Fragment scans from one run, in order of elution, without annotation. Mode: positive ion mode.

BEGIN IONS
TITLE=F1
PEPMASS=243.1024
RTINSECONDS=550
131.0495 66
132.0529 5
159.0426 12
161.0598 8
173.0603 23
175.0399 16
177.0528 7
187.0388 25
188.0440 4
189.0549 92
190.0588 11
199.0390 6
201.0556 26
202.0580 7
203.0729 9
213.0539 12
215.0695 5
243.1039 100
END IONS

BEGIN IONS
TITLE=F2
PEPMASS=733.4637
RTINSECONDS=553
313.1429 7
319.0941 4
332.1120 3
334.1176 33
335.1248 72
336.1278 15
341.1196 6
353.2679 14
354.2731 3
403.1876 100
404.1918 36
497.2554 6
END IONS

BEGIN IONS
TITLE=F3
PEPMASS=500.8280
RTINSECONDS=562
135.1169 4
161.1310 4
173.1334 3
175.1482 3
185.1340 4
201.1622 3
255.2121 4
373.7470 3
498.3937 100
500.8281 36
END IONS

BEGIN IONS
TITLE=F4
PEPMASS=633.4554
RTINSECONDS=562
133.0993 2
163.1488 2
217.1192 3
229.0879 2
243.0979 2
274.1133 2
334.1194 11
335.1253 5
403.1912 30
404.1918 7
405.1941 3
445.2242 1
471.2411 2
475.2090 2
475.2516 2
595.3959 4
631.4333 2
633.4562 100
END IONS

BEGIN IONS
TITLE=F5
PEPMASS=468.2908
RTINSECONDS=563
168.0783 4
180.0807 7
181.0876 21
182.0981 3
183.1046 5
184.1110 5
196.1134 30
197.1167 6
229.0852 8
252.1762 100
253.1772 18
296.1984 3
318.2205 3
356.1635 4
412.2300 21
413.2281 4
466.2784 3
468.2914 17
END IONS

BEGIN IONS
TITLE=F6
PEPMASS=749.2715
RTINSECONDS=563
189.0544 3
265.0836 39
266.0870 7
281.0742 3
507.1760 56
508.1824 20
509.1801 5
509.3640 2
749.2711 100
END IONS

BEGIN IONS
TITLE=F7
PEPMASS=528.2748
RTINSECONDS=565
121.0286 12
134.0602 72
135.0627 7
218.1183 100
219.1218 14
251.0680 3
311.1621 3
354.1327 5
369.1330 6
528.2827 3
END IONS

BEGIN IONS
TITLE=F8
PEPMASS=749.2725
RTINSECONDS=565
265.0838 70
266.0852 10
507.1778 91
508.1817 25
509.1874 6
749.2733 100
END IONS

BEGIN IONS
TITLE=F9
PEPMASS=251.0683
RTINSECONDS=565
105.0670 13
109.0907 10
153.0667 10
156.0754 9
158.0312 18
167.0744 16
168.0798 19
180.0796 11
181.0854 79
184.1157 11
184.9915 16
189.1241 14
195.0653 18
195.1007 21
196.1148 61
218.0811 14
234.1216 15
251.0681 100
END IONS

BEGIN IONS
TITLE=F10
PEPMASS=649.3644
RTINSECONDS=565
105.0331 29
254.1178 100
255.1214 20
310.1078 6
338.0998 9
340.1165 5
396.2535 4
647.2653 4
649.3602 3
END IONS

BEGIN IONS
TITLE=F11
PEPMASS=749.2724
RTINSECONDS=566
121.1010 2
173.0607 2
203.0732 2
227.0344 3
265.0834 55
266.0848 8
267.0663 2
313.1486 2
507.1775 59
508.1814 20
509.1789 4
746.3742 3
747.3268 3
749.2726 100
END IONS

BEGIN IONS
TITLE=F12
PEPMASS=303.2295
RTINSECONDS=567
121.1071 13
141.9824 13
171.1141 14
172.9278 13
190.0724 14
193.0340 13
241.0764 13
243.0070 14
243.1095 30
245.1168 12
258.0736 24
269.0661 20
272.0600 26
277.0928 12
286.0709 18
287.0776 33
290.0843 13
303.2258 100
END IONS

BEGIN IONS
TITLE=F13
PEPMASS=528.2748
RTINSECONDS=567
121.0294 19
134.0596 100
143.0656 5
161.1348 6
217.1200 7
218.1183 96
219.1160 8
229.0876 7
251.0664 14
298.0674 4
303.2279 9
311.1624 5
324.0843 4
354.1343 18
355.1489 4
369.1323 52
370.1415 5
528.2760 8
END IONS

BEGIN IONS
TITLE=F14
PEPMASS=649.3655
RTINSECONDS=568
105.0331 25
166.0525 5
254.1194 100
255.1232 14
267.0623 4
310.1060 3
338.1064 3
396.2560 3
402.1805 4
403.1892 10
404.1899 4
646.2875 4
647.2635 21
END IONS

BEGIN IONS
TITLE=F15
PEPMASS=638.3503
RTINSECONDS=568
115.0757 28
121.0292 41
157.0648 32
158.0724 18
161.1313 25
166.0509 58
199.1116 46
217.1183 17
243.1006 42
257.0807 32
259.0990 56
278.1069 19
379.2820 24
440.2443 100
441.2509 34
442.2590 71
635.3512 19
638.3477 20
END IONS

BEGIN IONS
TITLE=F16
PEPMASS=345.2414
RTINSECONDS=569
81.0311 72
81.0682 17
85.0606 11
95.0845 15
115.0570 13
125.0563 90
175.1469 13
183.1084 14
203.1797 19
228.1237 12
243.1741 100
244.1740 33
263.0283 11
268.0540 11
284.0786 14
319.1050 10
343.2180 11
345.2444 97
END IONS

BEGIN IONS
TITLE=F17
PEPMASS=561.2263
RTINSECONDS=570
134.0605 7
152.0720 8
177.0525 6
203.1822 6
228.0685 5
251.0704 5
258.0716 7
265.0891 10
319.1452 8
320.1372 5
326.1224 4
356.1418 5
375.1541 5
450.6780 5
484.2041 5
558.3319 5
559.2953 8
561.2258 100
END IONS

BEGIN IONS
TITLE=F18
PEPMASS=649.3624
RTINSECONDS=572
105.0331 43
106.0364 5
161.1302 3
166.0484 4
254.1175 100
255.1213 20
310.1046 6
338.1031 9
340.1169 3
396.2573 5
649.3675 4
END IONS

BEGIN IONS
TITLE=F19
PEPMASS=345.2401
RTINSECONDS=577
81.0305 41
125.0578 88
143.0694 20
147.1150 15
163.1506 25
175.0360 12
198.0914 13
221.1134 13
229.0863 18
243.1761 100
244.1739 12
245.0871 15
259.1204 13
259.1906 16
261.1826 15
328.2884 22
329.2343 18
345.2430 100
END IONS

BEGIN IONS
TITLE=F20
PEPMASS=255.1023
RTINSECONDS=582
105.0337 21
128.0615 6
131.0481 19
153.0697 3
161.0655 4
165.0696 4
171.0449 5
175.0423 11
182.0688 5
189.0558 37
197.0575 4
199.0417 25
201.0553 5
225.0668 4
229.0968 3
239.0696 3
240.0777 4
255.1032 100
END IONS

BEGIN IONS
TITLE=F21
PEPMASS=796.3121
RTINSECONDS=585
121.0275 6
189.0558 22
229.0881 12
255.1024 7
270.0386 6
283.0505 8
310.1077 29
311.1168 10
322.0681 6
323.0790 11
338.1031 79
339.1063 16
441.2055 6
536.2002 9
554.2182 27
555.2203 12
794.2990 13
796.3135 100
END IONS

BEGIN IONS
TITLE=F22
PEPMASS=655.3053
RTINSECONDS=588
121.0278 12
243.1060 3
262.0735 3
265.0853 8
273.0663 3
396.2527 8
424.7155 3
427.2248 100
428.2296 28
429.2315 6
538.2499 4
636.3292 3
653.3514 4
END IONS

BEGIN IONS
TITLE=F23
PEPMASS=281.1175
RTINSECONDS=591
83.0877 16
97.1038 15
159.0395 21
161.0621 18
163.1468 18
168.0438 36
177.0523 25
186.0553 31
189.0576 53
194.8680 17
231.1038 17
236.0372 16
238.0976 17
247.2450 25
249.1101 17
252.1159 22
263.0320 16
281.1202 100
END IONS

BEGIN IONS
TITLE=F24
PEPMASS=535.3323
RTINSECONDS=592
168.0830 4
180.0835 4
181.0892 8
184.1109 7
196.1129 14
197.1154 6
218.1192 3
250.1579 3
252.1752 100
253.1790 23
413.2309 3
444.2366 4
533.3931 5
END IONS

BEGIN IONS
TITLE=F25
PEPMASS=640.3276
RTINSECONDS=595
121.0284 40
150.0552 11
163.1473 5
166.0499 83
167.0529 6
175.0393 14
187.0386 10
203.0702 70
204.0718 10
328.1935 15
379.2683 5
396.2539 100
397.2565 28
398.2586 5
581.2427 7
637.3065 9
638.3105 6
640.3271 58
END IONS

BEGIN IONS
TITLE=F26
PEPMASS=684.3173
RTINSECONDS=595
115.0750 24
121.0280 33
150.0557 13
161.1335 13
166.0507 53
175.0386 24
187.0396 10
203.0706 100
204.0726 13
233.0808 26
278.1026 62
279.1050 10
280.1173 14
427.2244 24
440.2441 88
441.2470 40
442.2602 33
684.3195 65
END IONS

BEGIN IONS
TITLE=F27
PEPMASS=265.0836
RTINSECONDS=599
117.9958 8
119.0848 14
120.0823 14
123.1181 12
131.0537 20
134.0602 13
159.0343 8
182.0536 12
193.1122 11
196.1015 19
200.0588 23
213.0648 10
218.0664 14
220.2107 10
231.1327 13
238.9973 9
241.0847 14
265.0853 100
END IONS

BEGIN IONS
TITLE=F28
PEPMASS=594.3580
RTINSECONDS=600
86.0955 45
120.0797 23
157.0645 17
161.1350 20
166.0492 54
199.1131 39
199.1820 21
217.0475 32
233.1657 16
265.0839 18
396.2542 100
397.2567 21
446.2107 25
460.2257 29
461.2299 23
505.2192 15
533.2551 74
534.2505 18
END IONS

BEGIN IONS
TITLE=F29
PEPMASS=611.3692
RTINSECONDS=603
159.1159 2
229.0992 2
247.1389 2
255.1301 2
269.0851 2
283.1538 2
354.2136 3
368.2184 2
371.2043 3
396.2513 3
484.7938 2
485.1648 2
540.8256 2
541.3342 4
588.8610 2
597.3798 4
602.8585 2
611.3687 100
END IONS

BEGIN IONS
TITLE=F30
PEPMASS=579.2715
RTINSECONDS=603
159.0404 2
161.1313 3
189.0556 2
195.0971 3
243.1003 2
257.0852 3
257.1097 2
258.0786 3
265.0838 17
266.0855 4
310.1133 2
337.1767 49
338.1816 8
349.1482 5
382.2261 2
558.3199 6
559.3246 3
579.2708 100
END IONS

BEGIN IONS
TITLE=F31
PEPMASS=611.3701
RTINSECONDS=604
120.0815 2
150.0597 3
161.1324 3
166.0470 2
367.1729 4
367.7235 2
376.6971 3
381.2943 3
396.2502 3
410.7551 5
485.1616 3
485.7684 2
540.8284 3
541.3295 3
597.8691 4
598.3718 2
608.2973 3
611.3688 100
END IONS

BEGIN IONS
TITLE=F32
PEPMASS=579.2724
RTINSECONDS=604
85.0146 3
147.1164 4
161.1286 3
175.1132 4
204.0349 4
228.1488 3
254.0787 3
262.0866 3
265.0823 22
299.0566 4
337.1759 63
338.1764 7
339.1974 4
349.1440 16
373.1426 3
540.4150 3
558.3158 5
579.2708 100
END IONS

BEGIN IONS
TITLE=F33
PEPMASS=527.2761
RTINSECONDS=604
121.1020 2
131.0460 3
131.0878 2
161.1347 3
173.1359 2
175.0391 2
189.0556 7
205.0498 2
227.0312 5
229.0858 3
267.0980 1
319.1377 2
322.1502 2
425.1560 2
425.2090 17
426.2149 5
427.2204 2
527.2771 100
END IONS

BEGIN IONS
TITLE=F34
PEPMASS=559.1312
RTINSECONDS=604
189.0549 2
203.0335 2
223.0682 1
224.0666 1
225.0546 2
260.0368 1
269.1136 1
288.0324 2
289.0356 1
301.0584 1
357.0689 3
371.1009 1
372.0970 1
373.0996 1
556.2745 4
557.2888 2
557.3798 1
559.1310 100
END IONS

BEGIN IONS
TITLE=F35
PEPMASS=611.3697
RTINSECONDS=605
105.0698 6
121.0283 12
134.0593 5
150.0566 12
161.1350 5
166.0521 19
217.0443 5
239.1032 5
251.0689 6
328.1973 4
381.2958 12
382.3027 7
396.2608 20
397.2522 5
608.2962 18
609.2871 6
609.3508 5
611.3705 100
END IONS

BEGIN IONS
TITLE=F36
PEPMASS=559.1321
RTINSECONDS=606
119.0824 2
134.0598 2
150.0507 2
189.0556 2
190.0555 2
223.0656 5
225.0656 2
266.9975 2
281.0574 2
316.0639 3
332.2305 2
357.0514 4
373.1010 5
556.2242 3
556.2808 4
557.2816 4
557.3875 4
559.1324 100
END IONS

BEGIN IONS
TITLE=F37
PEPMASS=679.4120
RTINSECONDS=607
107.0490 16
121.0286 60
122.0318 14
168.0822 17
180.0793 14
181.0888 69
182.0921 15
189.0561 11
196.1126 70
197.1142 18
238.1594 18
252.1411 13
266.1539 40
274.0731 21
295.1317 15
661.3982 13
677.3940 15
679.4127 100
END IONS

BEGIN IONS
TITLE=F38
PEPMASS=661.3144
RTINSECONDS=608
131.0862 3
161.1292 3
163.1532 3
203.0705 5
259.0957 8
265.0880 10
286.0724 3
351.1556 32
352.1612 8
403.1889 4
417.2027 8
419.2191 94
420.2234 24
421.2240 3
659.2992 5
661.3173 100
END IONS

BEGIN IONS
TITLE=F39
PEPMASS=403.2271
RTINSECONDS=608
119.0857 4
131.0479 7
161.1341 7
175.0396 7
189.0553 32
190.0574 4
201.0568 4
203.0720 7
227.0664 6
243.1017 100
244.1073 22
245.1170 11
255.1035 4
267.1079 4
269.1158 4
335.1289 5
373.2147 11
403.2252 19
END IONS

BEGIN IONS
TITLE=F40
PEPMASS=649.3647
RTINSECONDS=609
105.0334 17
254.1183 100
255.1223 18
396.2544 5
649.3638 4
END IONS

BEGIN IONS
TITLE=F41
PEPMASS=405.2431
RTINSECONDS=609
161.1348 2
175.0398 3
189.0556 10
203.0720 4
211.0769 3
227.0747 3
243.1021 24
244.1056 7
245.1179 3
267.1022 2
281.1140 2
283.1337 2
334.1184 3
373.2168 5
374.2230 3
403.2000 3
403.2318 5
405.2435 100
END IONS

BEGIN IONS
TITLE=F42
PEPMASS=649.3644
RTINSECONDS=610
105.0336 18
254.1185 100
255.1219 17
396.2538 5
649.3679 4
END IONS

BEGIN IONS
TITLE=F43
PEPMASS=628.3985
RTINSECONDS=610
121.0997 10
147.1201 9
161.1311 10
177.1230 10
181.0888 10
219.1767 15
229.0869 16
255.0981 11
274.0741 18
275.0728 13
311.0773 10
526.3306 100
527.3356 38
607.4308 13
625.2253 9
625.3687 43
626.3617 19
628.4028 94
END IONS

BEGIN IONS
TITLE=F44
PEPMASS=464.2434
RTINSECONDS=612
183.0419 8
257.1525 5
269.0663 4
270.0770 5
281.0708 7
296.0959 4
298.0694 12
299.0789 13
302.1011 6
307.0851 4
313.0881 3
314.1028 41
315.1044 14
325.0878 7
328.1157 8
340.1144 14
382.1617 6
464.2439 100
END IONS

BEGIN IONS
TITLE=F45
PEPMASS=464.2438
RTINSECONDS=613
269.0716 5
270.0768 6
281.0650 4
284.0938 4
296.0949 4
298.0685 9
299.0773 8
300.0822 4
314.1019 64
315.1078 5
324.0883 8
325.0925 6
328.1161 7
340.1184 12
341.1194 6
341.3045 7
382.1715 5
464.2437 100
END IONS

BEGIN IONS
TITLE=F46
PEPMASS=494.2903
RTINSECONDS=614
85.0636 40
121.0299 41
144.0513 11
161.0972 10
161.1348 12
169.1230 100
170.1241 15
187.0740 29
251.0740 19
265.0819 60
267.1005 10
341.2333 12
359.2399 17
378.2959 50
378.7900 15
437.2897 9
492.2645 11
492.3228 19
END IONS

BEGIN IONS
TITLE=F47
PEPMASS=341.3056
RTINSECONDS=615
79.0565 5
85.0287 8
89.0567 5
94.0764 5
105.0370 6
111.1138 5
123.1202 6
173.1403 7
187.1469 5
193.0785 7
229.0844 11
243.1754 5
244.1080 5
310.0598 6
331.1971 6
332.7531 5
339.1456 11
341.3053 100
END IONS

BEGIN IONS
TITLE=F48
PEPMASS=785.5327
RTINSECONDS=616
265.0824 19
381.2945 8
427.2242 100
428.2295 32
429.2344 5
END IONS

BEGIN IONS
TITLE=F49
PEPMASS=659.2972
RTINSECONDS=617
95.0868 7
161.1322 11
229.0786 9
243.1026 8
245.0844 10
255.1161 11
265.0835 28
266.0883 15
269.1180 7
299.1239 8
310.2153 8
334.1207 8
417.2055 97
418.2043 42
428.2305 12
464.3073 7
656.3484 14
659.3019 100
END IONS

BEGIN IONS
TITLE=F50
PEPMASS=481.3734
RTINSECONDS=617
189.0536 5
251.0684 47
252.0719 4
269.0817 10
479.2672 2
479.3069 2
479.3475 9
481.3724 100
END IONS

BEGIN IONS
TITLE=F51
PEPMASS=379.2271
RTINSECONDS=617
121.0288 100
122.0315 8
257.0797 6
293.1662 3
311.1670 20
312.1700 3
313.1442 19
END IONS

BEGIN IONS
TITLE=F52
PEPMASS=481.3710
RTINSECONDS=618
121.0276 2
131.0495 2
189.0499 2
215.1065 2
229.0923 2
251.0681 33
252.0750 5
269.0803 6
270.0873 2
318.0355 1
377.1013 2
381.3151 1
463.3538 2
464.3534 2
479.2675 2
479.3037 3
479.3539 6
481.3710 100
END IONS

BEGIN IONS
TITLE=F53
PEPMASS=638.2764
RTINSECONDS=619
119.0887 17
121.0285 30
150.0542 18
161.1338 88
162.1375 18
166.0506 86
175.0402 20
203.0696 100
217.1207 19
234.1092 22
245.0804 18
310.1072 35
338.1032 53
396.2509 43
577.3837 26
578.3961 18
636.3250 17
638.2792 74
END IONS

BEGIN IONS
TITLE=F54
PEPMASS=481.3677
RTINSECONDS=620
131.0498 8
137.0631 4
177.1299 4
189.0544 3
189.1191 4
203.0715 4
229.0886 10
251.0681 64
252.0755 14
255.1036 5
269.0802 21
270.0806 3
325.8557 3
355.3285 4
369.1187 4
403.1284 4
479.3534 12
481.3674 100
END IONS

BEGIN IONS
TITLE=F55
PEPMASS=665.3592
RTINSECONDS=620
105.0334 30
203.0667 7
221.1951 6
243.1748 13
245.0888 7
254.1203 100
255.1192 18
265.0846 32
266.0911 9
267.0634 8
345.2437 55
346.2448 21
507.1799 71
508.1824 15
662.3069 13
662.4893 11
663.3329 10
663.4908 8
END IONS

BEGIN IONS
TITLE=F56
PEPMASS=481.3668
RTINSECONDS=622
123.0420 2
138.0988 2
177.1293 2
189.0563 8
203.0719 2
251.0687 30
252.0756 13
253.0787 2
261.1840 7
269.0551 2
269.0834 7
283.1178 2
318.1137 2
463.3515 3
478.3427 3
479.2890 2
479.3515 8
481.3652 100
END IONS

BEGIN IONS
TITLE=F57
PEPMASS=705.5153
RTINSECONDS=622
119.0842 9
159.1189 6
189.0567 8
227.0300 13
227.1493 7
237.1211 6
258.0753 9
281.0816 6
282.2814 6
310.3145 7
408.2508 5
508.4693 8
509.4679 6
526.4968 6
703.4086 6
703.4767 19
703.5406 6
705.5103 100
END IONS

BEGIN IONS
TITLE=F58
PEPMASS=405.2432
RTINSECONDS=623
161.1313 1
189.0544 5
197.0609 2
199.0750 2
211.0771 2
213.0535 3
227.0705 7
228.0768 2
243.1017 38
244.1058 8
255.1013 1
269.1162 1
281.1169 1
335.1201 1
373.2168 4
403.2329 2
405.2432 100
END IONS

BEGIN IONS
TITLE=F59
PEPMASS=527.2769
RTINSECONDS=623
95.0836 8
173.0938 7
175.0754 6
177.1281 7
189.0555 17
229.0817 7
266.0904 9
281.0766 6
282.0829 8
307.1270 9
362.7812 7
368.1769 8
425.2090 29
426.2181 10
427.2132 8
429.2262 6
508.2364 8
527.2792 100
END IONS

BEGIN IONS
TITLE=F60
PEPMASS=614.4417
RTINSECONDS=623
95.0888 22
121.0265 31
123.1181 37
150.0580 23
153.1311 21
159.1171 32
161.1254 33
166.0496 36
171.1152 21
197.0851 21
368.1549 22
396.2545 36
450.2423 24
483.3319 21
611.3106 24
611.3466 38
612.4888 23
614.4360 100
END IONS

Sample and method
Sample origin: Citrus sinensis
MS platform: maXis 4G
Preparation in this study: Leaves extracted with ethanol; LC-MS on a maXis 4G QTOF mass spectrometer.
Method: maXis 4G LC-MS
Material: leaf
Extract: ethanol
Data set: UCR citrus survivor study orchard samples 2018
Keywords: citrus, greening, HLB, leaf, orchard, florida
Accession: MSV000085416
